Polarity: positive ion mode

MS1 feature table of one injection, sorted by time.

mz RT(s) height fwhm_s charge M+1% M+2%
103.959 914 1.8e1 6 - - -
114.016 914 2.8e1 27 - - -
504.469 914 1.1e1 6 - - -
453.799 915 2.8e1 2 - - -
508.489 915 2.4e1 6 - - -
467.284 915 1.3e1 3 - - -
612.559 915 1.1e1 3 - - -
620.621 915 2.9e1 4 - - -
512.522 915 1.9e1 2 - - -
113.517 915 1.9e1 4 - - -
158.993 915 1.2e1 6 - - -
138.978 916 3.2e1 13 - - -
282.916 916 9.1e0 6 - - -
606.593 916 2.4e1 7 - - -
688.665 916 1.2e1 4 - - -
629.590 916 9.0e0 4 - - -
524.529 917 2.7e1 3 - - -
525.509 917 1.5e1 5 - - -
178.994 917 1.1e1 3 - - -
595.590 917 2.0e1 9 - - -
112.082 917 1.5e1 4 - - -
666.665 917 1.3e1 6 - - -
102.088 917 1.3e1 3 - - -
113.965 918 2.4e1 6 - - -
551.522 918 1.8e1 5 - - -
102.129 918 1.7e1 9 - - -
567.580 918 1.5e1 4 - - -
371.102 918 2.6e1 3 - - -
560.122 918 2.0e1 4 - - -
125.971 918 1.5e1 4 - - -
146.980 919 3.1e1 7 - - -
568.191 919 2.1e1 4 - - -
520.485 919 2.1e1 7 - - -
630.591 919 1.6e1 5 - - -
215.887 919 1.3e1 4 - - -
562.536 919 3.1e1 9 - - -
546.491 919 2.2e1 6 - - -
114.018 920 2.5e1 10 - - -
558.493 920 1.4e1 8 - - -
339.353 920 1.2e1 8 - - -
111.781 920 1.1e1 5 - - -
111.958 920 1.0e1 5 - - -
500.516 920 9.1e0 5 - - -
566.570 920 3.2e1 13 - - -
550.538 920 2.9e1 5 - - -
140.958 920 1.8e1 5 - - -
523.512 920 1.5e1 11 - - -
616.580 920 1.5e1 4 - - -
552.558 921 3.5e1 2 - - -
146.985 921 2.1e1 5 - - -
112.961 921 1.5e1 3 - - -
548.510 921 2.7e1 4 - - -
715.199 921 1.9e1 10 - - -
646.630 921 1.8e1 5 - - -
101.963 921 1.3e1 8 - - -
105.958 921 8.1e0 6 - - -
443.323 921 8.1e0 5 - - -
138.984 922 2.8e1 4 - - -
632.609 922 2.4e1 7 - - -
622.642 922 2.4e1 7 - - -
644.608 922 2.2e1 8 - - -
494.802 922 1.7e1 6 - - -
563.529 922 1.2e1 5 - - -
505.255 922 1.0e1 5 - - -
657.598 922 1.0e1 3 - - -
541.561 922 8.1e0 6 - - -
124.968 922 9.2e0 9 - - -
187.985 922 9.1e0 4 - - -
522.506 923 3.0e1 8 - - -
589.540 923 2.0e1 5 - - -
602.558 923 1.8e1 3 - - -
182.198 923 1.5e1 8 - - -
561.536 923 1.0e1 5 - - -
451.392 923 9.1e0 3 - - -
115.967 923 4.4e1 10 - - -
630.606 923 2.4e1 9 - - -
508.488 923 2.4e1 11 - - -
574.528 923 2.2e1 6 - - -
593.581 923 2.2e1 8 - - -
560.515 924 2.9e1 4 - - -
650.645 924 2.2e1 6 - - -
625.650 924 1.5e1 4 - - -
183.967 924 1.4e1 4 - - -
670.638 924 1.2e1 5 - - -
247.881 924 1.1e1 5 - - -
556.507 924 9.6e0 5 - - -
111.904 924 8.1e0 5 - - -
608.607 924 2.2e1 5 - - -
506.480 924 1.9e1 6 - - -
588.557 925 3.0e1 7 - - -
604.578 925 2.6e1 5 - - -
453.788 925 2.5e1 5 - - -
520.488 925 2.1e1 3 - - -
546.508 925 1.7e1 6 - - -
136.026 925 1.1e1 4 - - -
494.813 925 2.3e1 4 - - -
100.957 925 2.2e1 8 - - -
537.504 925 1.6e1 4 - - -
468.453 925 1.5e1 5 - - -
651.651 925 1.3e1 6 - - -
